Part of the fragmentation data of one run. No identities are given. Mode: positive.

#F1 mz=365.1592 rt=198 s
m/z 81.067 (I=15) / m/z 95.085 (I=8) / m/z 105.080 (I=4) / m/z 124.901 (I=4) / m/z 130.060 (I=3) / m/z 135.082 (I=7) / m/z 141.067 (I=4) / m/z 157.091 (I=4) / m/z 161.058 (I=3) / m/z 167.962 (I=5) / m/z 183.018 (I=4) / m/z 227.072 (I=4) / m/z 229.032 (I=100) / m/z 230.039 (I=6) / m/z 233.000 (I=3) / m/z 251.047 (I=4) / m/z 286.317 (I=4) / m/z 347.094 (I=3)

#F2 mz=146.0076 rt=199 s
m/z 71.923 (I=15) / m/z 72.920 (I=30) / m/z 72.937 (I=48) / m/z 76.999 (I=13) / m/z 77.988 (I=26) / m/z 86.005 (I=37) / m/z 86.993 (I=17) / m/z 87.931 (I=14) / m/z 87.991 (I=15) / m/z 88.968 (I=13) / m/z 90.944 (I=36) / m/z 95.009 (I=100) / m/z 104.014 (I=57) / m/z 115.977 (I=16) / m/z 116.907 (I=41) / m/z 121.931 (I=16) / m/z 135.914 (I=16) / m/z 136.914 (I=29)

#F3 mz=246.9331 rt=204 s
m/z 90.902 (I=19) / m/z 99.001 (I=5) / m/z 105.035 (I=5) / m/z 125.002 (I=16) / m/z 126.922 (I=6) / m/z 140.996 (I=15) / m/z 143.011 (I=34) / m/z 143.983 (I=40) / m/z 153.895 (I=36) / m/z 159.007 (I=100) / m/z 168.917 (I=28) / m/z 168.990 (I=37) / m/z 171.904 (I=81) / m/z 177.020 (I=5) / m/z 186.928 (I=67) / m/z 187.001 (I=32) / m/z 189.915 (I=35) / m/z 204.941 (I=11)

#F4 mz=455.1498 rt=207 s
m/z 83.049 (I=79) / m/z 91.054 (I=33) / m/z 105.068 (I=39) / m/z 111.043 (I=65) / m/z 121.104 (I=39) / m/z 149.096 (I=52) / m/z 157.008 (I=34) / m/z 182.985 (I=46) / m/z 198.982 (I=32) / m/z 209.003 (I=40) / m/z 212.995 (I=47) / m/z 223.015 (I=41) / m/z 251.050 (I=51) / m/z 289.099 (I=35) / m/z 321.095 (I=49) / m/z 363.099 (I=100) / m/z 395.125 (I=37) / m/z 413.138 (I=69)

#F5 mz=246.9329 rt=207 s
m/z 90.902 (I=24) / m/z 108.914 (I=18) / m/z 125.003 (I=12) / m/z 125.973 (I=6) / m/z 140.998 (I=19) / m/z 143.011 (I=44) / m/z 143.982 (I=33) / m/z 153.895 (I=65) / m/z 159.008 (I=94) / m/z 159.080 (I=5) / m/z 168.919 (I=42) / m/z 168.991 (I=14) / m/z 171.875 (I=5) / m/z 171.905 (I=100) / m/z 186.929 (I=91) / m/z 187.003 (I=55) / m/z 189.913 (I=21) / m/z 204.937 (I=13)

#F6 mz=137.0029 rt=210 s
m/z 76.996 (I=4) / m/z 77.987 (I=51) / m/z 79.022 (I=4) / m/z 86.003 (I=15) / m/z 86.930 (I=5) / m/z 86.978 (I=13) / m/z 86.993 (I=87) / m/z 87.998 (I=9) / m/z 95.009 (I=100) / m/z 95.088 (I=4) / m/z 95.973 (I=4) / m/z 95.999 (I=94) / m/z 97.002 (I=7) / m/z 104.014 (I=48) / m/z 107.992 (I=4) / m/z 116.006 (I=25) / m/z 116.995 (I=6) / m/z 120.963 (I=6)

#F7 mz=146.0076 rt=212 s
m/z 70.955 (I=11) / m/z 72.937 (I=9) / m/z 77.989 (I=44) / m/z 86.005 (I=10) / m/z 86.986 (I=37) / m/z 90.950 (I=21) / m/z 95.009 (I=100) / m/z 95.999 (I=22) / m/z 101.919 (I=8) / m/z 104.015 (I=46) / m/z 106.977 (I=9) / m/z 116.009 (I=11) / m/z 116.909 (I=11) / m/z 117.907 (I=10) / m/z 125.014 (I=11) / m/z 131.972 (I=12) / m/z 133.912 (I=9) / m/z 135.920 (I=14)

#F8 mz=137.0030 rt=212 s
m/z 71.007 (I=4) / m/z 77.988 (I=23) / m/z 78.986 (I=7) / m/z 83.018 (I=8) / m/z 86.007 (I=7) / m/z 86.018 (I=7) / m/z 86.993 (I=90) / m/z 87.928 (I=8) / m/z 88.000 (I=6) / m/z 88.914 (I=7) / m/z 95.009 (I=100) / m/z 95.999 (I=97) / m/z 102.953 (I=5) / m/z 104.014 (I=71) / m/z 109.985 (I=5) / m/z 116.006 (I=32) / m/z 116.113 (I=5) / m/z 125.012 (I=14)

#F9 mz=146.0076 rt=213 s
m/z 69.951 (I=12) / m/z 71.953 (I=12) / m/z 74.951 (I=19) / m/z 76.998 (I=18) / m/z 77.987 (I=21) / m/z 86.993 (I=73) / m/z 92.951 (I=13) / m/z 95.008 (I=100) / m/z 95.998 (I=48) / m/z 102.933 (I=12) / m/z 104.013 (I=63) / m/z 116.006 (I=37) / m/z 117.971 (I=14) / m/z 118.901 (I=15) / m/z 124.987 (I=20) / m/z 125.011 (I=38) / m/z 134.921 (I=14) / m/z 136.921 (I=12)

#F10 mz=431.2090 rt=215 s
m/z 182.110 (I=7) / m/z 197.095 (I=13) / m/z 197.131 (I=12) / m/z 207.118 (I=14) / m/z 210.103 (I=13) / m/z 225.128 (I=48) / m/z 226.132 (I=8) / m/z 239.107 (I=6) / m/z 239.144 (I=8) / m/z 254.167 (I=90) / m/z 255.173 (I=20) / m/z 257.152 (I=7) / m/z 283.170 (I=38) / m/z 284.172 (I=9) / m/z 285.147 (I=7) / m/z 385.201 (I=100) / m/z 386.208 (I=20) / m/z 431.208 (I=92)

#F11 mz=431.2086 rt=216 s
m/z 182.110 (I=9) / m/z 197.095 (I=10) / m/z 197.131 (I=12) / m/z 207.117 (I=20) / m/z 209.098 (I=9) / m/z 210.106 (I=9) / m/z 225.129 (I=59) / m/z 226.132 (I=9) / m/z 239.144 (I=9) / m/z 254.167 (I=100) / m/z 255.170 (I=16) / m/z 257.154 (I=9) / m/z 283.170 (I=47) / m/z 284.172 (I=8) / m/z 285.149 (I=8) / m/z 385.202 (I=94) / m/z 386.205 (I=20) / m/z 431.209 (I=62)

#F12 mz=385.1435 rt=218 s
m/z 81.069 (I=16) / m/z 109.099 (I=12) / m/z 121.029 (I=14) / m/z 123.117 (I=29) / m/z 151.111 (I=27) / m/z 165.124 (I=12) / m/z 182.984 (I=27) / m/z 185.001 (I=40) / m/z 193.060 (I=14) / m/z 209.001 (I=22) / m/z 209.041 (I=13) / m/z 277.103 (I=12) / m/z 287.165 (I=34) / m/z 289.099 (I=13) / m/z 307.111 (I=51) / m/z 349.126 (I=40) / m/z 367.132 (I=39) / m/z 385.144 (I=100)

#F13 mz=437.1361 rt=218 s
m/z 79.025 (I=3) / m/z 92.953 (I=3) / m/z 145.053 (I=2) / m/z 155.090 (I=2) / m/z 182.059 (I=4) / m/z 213.000 (I=3) / m/z 228.925 (I=4) / m/z 232.058 (I=4) / m/z 307.143 (I=4) / m/z 325.123 (I=5) / m/z 326.161 (I=3) / m/z 357.168 (I=30) / m/z 359.098 (I=8) / m/z 360.114 (I=3) / m/z 374.023 (I=3) / m/z 419.124 (I=8) / m/z 421.116 (I=5) / m/z 437.135 (I=100)

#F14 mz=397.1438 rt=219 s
m/z 81.071 (I=41) / m/z 109.099 (I=36) / m/z 123.116 (I=95) / m/z 143.086 (I=37) / m/z 155.087 (I=48) / m/z 182.982 (I=34) / m/z 185.004 (I=71) / m/z 197.001 (I=49) / m/z 225.033 (I=35) / m/z 227.074 (I=39) / m/z 249.031 (I=36) / m/z 261.037 (I=35) / m/z 305.094 (I=94) / m/z 319.102 (I=34) / m/z 323.104 (I=39) / m/z 347.105 (I=100) / m/z 379.312 (I=36) / m/z 385.109 (I=40)

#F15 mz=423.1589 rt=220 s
m/z 81.068 (I=80) / m/z 123.117 (I=61) / m/z 181.007 (I=48) / m/z 197.103 (I=26) / m/z 247.051 (I=34) / m/z 251.045 (I=32) / m/z 295.105 (I=34) / m/z 303.116 (I=99) / m/z 305.096 (I=36) / m/z 317.101 (I=26) / m/z 319.145 (I=29) / m/z 345.130 (I=99) / m/z 361.158 (I=100) / m/z 362.166 (I=36) / m/z 363.135 (I=26) / m/z 387.140 (I=28) / m/z 405.156 (I=46) / m/z 423.163 (I=52)

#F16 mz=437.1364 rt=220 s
m/z 125.025 (I=7) / m/z 183.083 (I=8) / m/z 206.073 (I=7) / m/z 207.048 (I=9) / m/z 266.123 (I=6) / m/z 302.055 (I=6) / m/z 312.091 (I=9) / m/z 324.071 (I=10) / m/z 325.139 (I=8) / m/z 357.168 (I=9) / m/z 358.175 (I=12) / m/z 359.102 (I=14) / m/z 389.164 (I=7) / m/z 392.687 (I=9) / m/z 399.705 (I=6) / m/z 419.135 (I=10) / m/z 432.812 (I=6) / m/z 437.133 (I=100)

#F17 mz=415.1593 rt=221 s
m/z 81.069 (I=5) / m/z 109.102 (I=6) / m/z 123.117 (I=15) / m/z 133.065 (I=13) / m/z 197.096 (I=5) / m/z 207.113 (I=6) / m/z 225.129 (I=14) / m/z 305.095 (I=8) / m/z 309.186 (I=9) / m/z 323.165 (I=9) / m/z 347.107 (I=6) / m/z 365.173 (I=5) / m/z 369.209 (I=100) / m/z 370.208 (I=18) / m/z 383.149 (I=7) / m/z 397.142 (I=14) / m/z 397.201 (I=28) / m/z 398.206 (I=6)

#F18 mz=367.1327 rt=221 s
m/z 81.070 (I=28) / m/z 109.099 (I=69) / m/z 128.060 (I=25) / m/z 141.072 (I=24) / m/z 154.991 (I=50) / m/z 157.009 (I=35) / m/z 181.008 (I=38) / m/z 182.985 (I=39) / m/z 186.003 (I=24) / m/z 191.030 (I=30) / m/z 197.003 (I=77) / m/z 203.061 (I=26) / m/z 208.997 (I=86) / m/z 251.052 (I=29) / m/z 307.115 (I=100) / m/z 308.112 (I=31) / m/z 314.149 (I=23) / m/z 349.121 (I=49)

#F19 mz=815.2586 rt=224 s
m/z 419.125 (I=100) / m/z 420.129 (I=15) / m/z 421.123 (I=16) / m/z 437.134 (I=3)

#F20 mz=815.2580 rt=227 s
m/z 419.125 (I=100) / m/z 420.128 (I=13) / m/z 421.123 (I=15) / m/z 437.135 (I=4)

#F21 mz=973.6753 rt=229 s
m/z 107.084 (I=12) / m/z 121.101 (I=13) / m/z 135.115 (I=8) / m/z 175.147 (I=16) / m/z 177.166 (I=17) / m/z 187.149 (I=14) / m/z 203.180 (I=35) / m/z 221.160 (I=9) / m/z 231.176 (I=18) / m/z 233.154 (I=15) / m/z 235.178 (I=8) / m/z 237.150 (I=25) / m/z 395.338 (I=16) / m/z 423.330 (I=19) / m/z 441.337 (I=80) / m/z 442.342 (I=30) / m/z 487.343 (I=100) / m/z 488.341 (I=23)

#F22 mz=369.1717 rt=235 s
m/z 159.080 (I=4) / m/z 181.066 (I=3) / m/z 182.110 (I=4) / m/z 193.103 (I=10) / m/z 195.079 (I=4) / m/z 197.096 (I=5) / m/z 197.135 (I=3) / m/z 210.103 (I=4) / m/z 211.110 (I=9) / m/z 239.109 (I=3) / m/z 239.145 (I=4) / m/z 253.127 (I=5) / m/z 255.138 (I=5) / m/z 267.139 (I=6) / m/z 282.161 (I=6) / m/z 297.188 (I=37) / m/z 341.176 (I=5) / m/z 369.171 (I=100)

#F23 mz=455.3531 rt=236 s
m/z 91.053 (I=22) / m/z 95.086 (I=37) / m/z 105.070 (I=24) / m/z 107.080 (I=34) / m/z 108.094 (I=30) / m/z 109.101 (I=100) / m/z 119.086 (I=33) / m/z 121.102 (I=40) / m/z 123.115 (I=59) / m/z 135.116 (I=71) / m/z 145.103 (I=36) / m/z 165.092 (I=21) / m/z 215.177 (I=17) / m/z 367.115 (I=28) / m/z 384.222 (I=26) / m/z 437.196 (I=18) / m/z 437.336 (I=24) / m/z 455.359 (I=59)

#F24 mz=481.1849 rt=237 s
m/z 71.086 (I=3) / m/z 81.073 (I=3) / m/z 226.095 (I=3) / m/z 264.322 (I=3) / m/z 347.082 (I=3) / m/z 347.166 (I=5) / m/z 361.153 (I=4) / m/z 373.135 (I=4) / m/z 374.149 (I=5) / m/z 375.157 (I=5) / m/z 377.173 (I=3) / m/z 379.189 (I=9) / m/z 391.147 (I=3) / m/z 405.171 (I=35) / m/z 406.165 (I=6) / m/z 449.164 (I=3) / m/z 463.175 (I=3) / m/z 481.181 (I=100)

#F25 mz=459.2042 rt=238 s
m/z 81.069 (I=32) / m/z 109.063 (I=23) / m/z 123.117 (I=100) / m/z 151.111 (I=36) / m/z 195.081 (I=16) / m/z 237.095 (I=15) / m/z 259.059 (I=14) / m/z 267.100 (I=18) / m/z 277.083 (I=13) / m/z 279.099 (I=17) / m/z 323.165 (I=30) / m/z 351.156 (I=17) / m/z 383.187 (I=14) / m/z 409.165 (I=48) / m/z 410.164 (I=14) / m/z 427.179 (I=83) / m/z 428.183 (I=16) / m/z 441.194 (I=39)

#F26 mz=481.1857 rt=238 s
m/z 81.073 (I=11) / m/z 109.101 (I=13) / m/z 131.090 (I=15) / m/z 174.071 (I=15) / m/z 213.061 (I=16) / m/z 225.116 (I=11) / m/z 228.217 (I=13) / m/z 235.037 (I=12) / m/z 259.129 (I=15) / m/z 293.123 (I=12) / m/z 318.159 (I=15) / m/z 351.147 (I=12) / m/z 368.155 (I=11) / m/z 370.064 (I=23) / m/z 374.137 (I=25) / m/z 403.180 (I=12) / m/z 405.162 (I=19) / m/z 481.184 (I=100)

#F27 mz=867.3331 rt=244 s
m/z 263.054 (I=8) / m/z 315.162 (I=18) / m/z 323.125 (I=11) / m/z 354.158 (I=6) / m/z 355.155 (I=5) / m/z 365.132 (I=8) / m/z 397.165 (I=41) / m/z 398.178 (I=8) / m/z 429.189 (I=100) / m/z 430.195 (I=22) / m/z 451.207 (I=9) / m/z 452.220 (I=9) / m/z 459.200 (I=12) / m/z 460.199 (I=7) / m/z 461.137 (I=62) / m/z 462.141 (I=10) / m/z 462.225 (I=6) / m/z 463.133 (I=7)

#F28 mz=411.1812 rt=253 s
m/z 178.079 (I=6) / m/z 181.061 (I=5) / m/z 192.100 (I=4) / m/z 209.060 (I=4) / m/z 221.096 (I=7) / m/z 231.083 (I=4) / m/z 235.071 (I=7) / m/z 235.114 (I=5) / m/z 249.092 (I=11) / m/z 251.114 (I=6) / m/z 261.093 (I=6) / m/z 276.117 (I=4) / m/z 279.104 (I=4) / m/z 283.098 (I=6) / m/z 291.095 (I=4) / m/z 305.082 (I=14) / m/z 379.162 (I=4) / m/z 411.182 (I=100)

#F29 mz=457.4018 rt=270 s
m/z 74.056 (I=2) / m/z 86.058 (I=4) / m/z 102.055 (I=2) / m/z 109.101 (I=3) / m/z 128.070 (I=6) / m/z 129.081 (I=2) / m/z 183.177 (I=5) / m/z 226.221 (I=3) / m/z 240.195 (I=7) / m/z 240.233 (I=100) / m/z 241.210 (I=2) / m/z 241.236 (I=10) / m/z 275.240 (I=3) / m/z 345.279 (I=11) / m/z 457.405 (I=42)

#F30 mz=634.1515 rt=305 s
m/z 137.068 (I=1) / m/z 147.112 (I=2) / m/z 185.042 (I=2) / m/z 263.869 (I=3) / m/z 269.113 (I=2) / m/z 289.041 (I=3) / m/z 290.007 (I=2) / m/z 358.075 (I=2) / m/z 359.076 (I=3) / m/z 371.161 (I=2) / m/z 377.078 (I=2) / m/z 389.091 (I=2) / m/z 405.225 (I=2) / m/z 414.913 (I=1) / m/z 417.276 (I=2) / m/z 494.575 (I=3) / m/z 615.416 (I=2) / m/z 634.155 (I=100)

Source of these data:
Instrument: Maxis II HD Bruker q-TOF
Run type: standard
Project: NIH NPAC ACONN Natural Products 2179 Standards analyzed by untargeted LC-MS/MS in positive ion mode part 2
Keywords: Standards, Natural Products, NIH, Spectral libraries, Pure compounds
